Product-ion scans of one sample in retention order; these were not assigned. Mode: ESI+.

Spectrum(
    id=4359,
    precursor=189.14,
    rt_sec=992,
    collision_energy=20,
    mass=[84.08, 144.12, 189.14],
    abundance=[0.762, 1.000, 0.566]
)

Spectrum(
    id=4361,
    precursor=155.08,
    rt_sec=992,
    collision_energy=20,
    mass=[110.08],
    abundance=[1.000]
)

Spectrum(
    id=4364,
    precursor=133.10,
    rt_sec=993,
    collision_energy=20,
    mass=[70.07, 71.07, 116.08],
    abundance=[1.000, 0.033, 0.182]
)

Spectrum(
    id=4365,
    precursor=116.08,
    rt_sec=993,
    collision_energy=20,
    mass=[70.07, 71.07, 116.08],
    abundance=[1.000, 0.049, 0.101]
)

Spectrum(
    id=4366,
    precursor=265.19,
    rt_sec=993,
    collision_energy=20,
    mass=[70.07, 115.09, 116.08, 117.08, 133.10, 134.11, 246.21],
    abundance=[0.223, 0.120, 0.543, 0.028, 1.000, 0.049, 0.021]
)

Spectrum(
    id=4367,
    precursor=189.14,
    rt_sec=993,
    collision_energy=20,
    mass=[84.08, 144.12, 189.14],
    abundance=[1.000, 0.599, 0.560]
)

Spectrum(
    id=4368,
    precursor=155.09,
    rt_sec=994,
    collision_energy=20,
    mass=[110.08],
    abundance=[1.000]
)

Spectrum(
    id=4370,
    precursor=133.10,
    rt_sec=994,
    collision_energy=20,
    mass=[70.07, 71.07, 116.08],
    abundance=[1.000, 0.040, 0.173]
)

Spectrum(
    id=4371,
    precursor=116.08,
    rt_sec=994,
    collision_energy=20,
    mass=[70.07, 71.07, 116.08],
    abundance=[1.000, 0.048, 0.101]
)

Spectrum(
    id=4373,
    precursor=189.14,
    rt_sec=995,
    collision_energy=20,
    mass=[84.08, 86.10, 144.12, 189.14],
    abundance=[1.000, 0.242, 0.672, 0.725]
)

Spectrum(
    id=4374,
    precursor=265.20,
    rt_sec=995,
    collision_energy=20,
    mass=[70.07, 115.09, 116.08, 117.08, 133.10, 134.11],
    abundance=[0.233, 0.130, 0.540, 0.021, 1.000, 0.065]
)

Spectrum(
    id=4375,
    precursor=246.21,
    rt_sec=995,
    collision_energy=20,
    mass=[114.07, 133.10, 246.21],
    abundance=[0.261, 0.270, 1.000]
)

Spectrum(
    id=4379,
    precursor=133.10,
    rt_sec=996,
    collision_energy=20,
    mass=[70.07, 71.07, 116.08],
    abundance=[1.000, 0.046, 0.173]
)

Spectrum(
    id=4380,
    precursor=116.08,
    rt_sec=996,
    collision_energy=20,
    mass=[70.07, 71.07, 116.08],
    abundance=[1.000, 0.052, 0.090]
)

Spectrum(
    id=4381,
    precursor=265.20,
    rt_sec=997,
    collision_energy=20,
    mass=[70.07, 115.09, 116.08, 117.08, 133.10, 134.11],
    abundance=[0.239, 0.145, 0.706, 0.032, 1.000, 0.073]
)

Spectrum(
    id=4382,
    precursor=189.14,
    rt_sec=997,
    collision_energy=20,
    mass=[84.08, 144.12, 189.14],
    abundance=[0.996, 1.000, 0.580]
)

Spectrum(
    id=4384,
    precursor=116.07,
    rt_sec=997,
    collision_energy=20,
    mass=[70.07, 71.07, 116.08],
    abundance=[1.000, 0.048, 0.079]
)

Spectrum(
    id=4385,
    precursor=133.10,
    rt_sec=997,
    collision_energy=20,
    mass=[70.07, 71.07, 116.08],
    abundance=[1.000, 0.040, 0.186]
)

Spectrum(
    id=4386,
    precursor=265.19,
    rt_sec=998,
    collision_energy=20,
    mass=[70.07, 115.09, 116.08, 117.08, 133.10, 134.11],
    abundance=[0.226, 0.140, 0.642, 0.028, 1.000, 0.064]
)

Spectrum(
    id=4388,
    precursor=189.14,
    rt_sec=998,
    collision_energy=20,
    mass=[84.08, 130.09, 144.12, 189.14],
    abundance=[1.000, 0.206, 0.575, 0.539]
)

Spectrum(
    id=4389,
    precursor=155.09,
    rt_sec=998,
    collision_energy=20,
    mass=[110.08],
    abundance=[1.000]
)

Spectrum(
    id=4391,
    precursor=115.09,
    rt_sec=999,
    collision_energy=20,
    mass=[70.07, 71.07],
    abundance=[1.000, 0.038]
)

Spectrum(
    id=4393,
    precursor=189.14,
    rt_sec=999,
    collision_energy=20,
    mass=[84.08, 86.10, 144.12, 189.14],
    abundance=[1.000, 0.222, 0.717, 0.633]
)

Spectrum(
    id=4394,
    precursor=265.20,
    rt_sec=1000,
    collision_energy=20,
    mass=[70.07, 115.09, 116.08, 117.08, 133.10, 134.11],
    abundance=[0.224, 0.135, 0.605, 0.054, 1.000, 0.069]
)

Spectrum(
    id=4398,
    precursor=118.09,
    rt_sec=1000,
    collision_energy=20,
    mass=[70.07, 71.07, 116.08, 118.09],
    abundance=[1.000, 0.211, 0.199, 0.543]
)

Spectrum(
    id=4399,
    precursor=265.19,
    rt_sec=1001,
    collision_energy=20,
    mass=[70.07, 115.09, 116.08, 117.08, 133.10, 134.11],
    abundance=[0.176, 0.133, 0.606, 0.025, 1.000, 0.054]
)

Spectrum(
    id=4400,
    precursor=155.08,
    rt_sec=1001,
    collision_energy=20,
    mass=[110.08],
    abundance=[1.000]
)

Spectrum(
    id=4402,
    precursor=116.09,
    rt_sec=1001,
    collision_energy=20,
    mass=[70.07, 71.07, 116.08],
    abundance=[1.000, 0.074, 0.138]
)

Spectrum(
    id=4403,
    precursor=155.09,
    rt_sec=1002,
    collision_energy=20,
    mass=[110.08],
    abundance=[1.000]
)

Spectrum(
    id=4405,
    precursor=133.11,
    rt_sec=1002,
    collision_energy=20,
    mass=[70.07, 71.07, 116.08],
    abundance=[1.000, 0.058, 0.179]
)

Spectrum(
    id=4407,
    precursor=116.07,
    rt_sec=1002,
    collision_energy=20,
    mass=[70.07, 116.08],
    abundance=[1.000, 0.104]
)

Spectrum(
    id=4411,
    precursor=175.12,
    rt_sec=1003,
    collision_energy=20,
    mass=[70.07],
    abundance=[1.000]
)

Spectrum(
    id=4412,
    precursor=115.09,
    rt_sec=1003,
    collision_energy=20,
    mass=[70.07],
    abundance=[1.000]
)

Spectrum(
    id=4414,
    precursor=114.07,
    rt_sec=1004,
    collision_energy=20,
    mass=[70.07],
    abundance=[1.000]
)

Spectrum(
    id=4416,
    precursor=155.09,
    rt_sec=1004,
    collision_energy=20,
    mass=[110.08],
    abundance=[1.000]
)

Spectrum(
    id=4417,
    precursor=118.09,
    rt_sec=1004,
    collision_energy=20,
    mass=[70.07, 71.07, 118.09],
    abundance=[1.000, 0.203, 0.874]
)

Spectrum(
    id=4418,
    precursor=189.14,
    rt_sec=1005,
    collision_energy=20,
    mass=[84.09, 144.12, 189.14],
    abundance=[1.000, 0.907, 0.866]
)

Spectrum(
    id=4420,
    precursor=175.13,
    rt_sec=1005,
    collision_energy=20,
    mass=[70.07],
    abundance=[1.000]
)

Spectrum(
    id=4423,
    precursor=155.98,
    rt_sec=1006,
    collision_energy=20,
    mass=[110.08],
    abundance=[1.000]
)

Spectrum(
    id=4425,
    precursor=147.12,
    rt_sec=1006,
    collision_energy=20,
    mass=[84.08, 130.09],
    abundance=[1.000, 0.179]
)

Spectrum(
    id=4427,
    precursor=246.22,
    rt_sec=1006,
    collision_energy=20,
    mass=[70.07, 246.21],
    abundance=[0.308, 1.000]
)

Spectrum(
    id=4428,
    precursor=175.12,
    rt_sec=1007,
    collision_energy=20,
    mass=[70.07, 116.08, 175.13],
    abundance=[1.000, 0.229, 0.249]
)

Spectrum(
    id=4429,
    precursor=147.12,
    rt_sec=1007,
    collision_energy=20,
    mass=[84.09, 130.09],
    abundance=[1.000, 0.170]
)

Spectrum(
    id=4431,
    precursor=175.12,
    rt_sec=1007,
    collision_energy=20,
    mass=[70.07, 116.08, 175.12],
    abundance=[1.000, 0.234, 0.324]
)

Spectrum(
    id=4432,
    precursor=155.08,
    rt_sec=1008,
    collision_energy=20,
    mass=[110.08],
    abundance=[1.000]
)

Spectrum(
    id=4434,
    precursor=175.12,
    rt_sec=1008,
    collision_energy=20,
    mass=[70.07, 116.08, 175.13],
    abundance=[1.000, 0.324, 0.262]
)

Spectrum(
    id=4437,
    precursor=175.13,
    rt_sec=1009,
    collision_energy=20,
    mass=[70.07, 116.08, 118.09, 175.12],
    abundance=[1.000, 0.302, 0.166, 0.255]
)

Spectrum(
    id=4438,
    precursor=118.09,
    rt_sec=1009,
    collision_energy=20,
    mass=[70.07, 118.09],
    abundance=[0.697, 1.000]
)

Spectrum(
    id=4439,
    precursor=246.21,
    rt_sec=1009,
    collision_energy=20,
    mass=[88.08, 246.21],
    abundance=[0.453, 1.000]
)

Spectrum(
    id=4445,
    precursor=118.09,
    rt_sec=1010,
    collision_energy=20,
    mass=[70.07, 118.09],
    abundance=[1.000, 0.949]
)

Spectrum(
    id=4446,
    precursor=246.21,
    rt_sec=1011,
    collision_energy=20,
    mass=[246.21],
    abundance=[1.000]
)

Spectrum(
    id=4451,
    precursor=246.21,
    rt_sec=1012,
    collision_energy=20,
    mass=[246.21],
    abundance=[1.000]
)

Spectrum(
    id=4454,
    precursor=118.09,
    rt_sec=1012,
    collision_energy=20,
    mass=[70.07, 72.08, 118.09],
    abundance=[0.840, 0.329, 1.000]
)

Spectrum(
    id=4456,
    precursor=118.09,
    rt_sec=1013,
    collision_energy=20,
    mass=[70.07, 118.09],
    abundance=[0.541, 1.000]
)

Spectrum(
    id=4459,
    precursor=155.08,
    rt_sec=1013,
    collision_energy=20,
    mass=[110.08],
    abundance=[1.000]
)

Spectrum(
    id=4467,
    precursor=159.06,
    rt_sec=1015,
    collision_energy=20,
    mass=[98.98],
    abundance=[1.000]
)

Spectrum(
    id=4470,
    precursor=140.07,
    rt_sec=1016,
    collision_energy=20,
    mass=[83.03],
    abundance=[1.000]
)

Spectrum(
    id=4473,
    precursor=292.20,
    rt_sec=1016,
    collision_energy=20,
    mass=[118.09, 175.13],
    abundance=[1.000, 0.344]
)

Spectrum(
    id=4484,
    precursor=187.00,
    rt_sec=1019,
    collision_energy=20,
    mass=[105.00],
    abundance=[1.000]
)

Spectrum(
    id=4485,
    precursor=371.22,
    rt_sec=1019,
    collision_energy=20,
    mass=[197.11],
    abundance=[1.000]
)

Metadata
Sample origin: Homo sapiens
MS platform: Bruker Impact II QqTOF
Preparation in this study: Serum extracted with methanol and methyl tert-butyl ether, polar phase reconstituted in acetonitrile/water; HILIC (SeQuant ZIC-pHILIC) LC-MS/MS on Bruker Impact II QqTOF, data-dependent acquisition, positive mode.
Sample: clinical group: compensated NAFLD-related cirrhosis; material: serum; method: HILIC; SeQuant ZIC-pHILIC Column; Bruker Impact II QqTOF; chromatography: HILIC; SeQuant ZIC-pHILIC Column
Dataset: Cirrhosis-related metabolomics study
Repository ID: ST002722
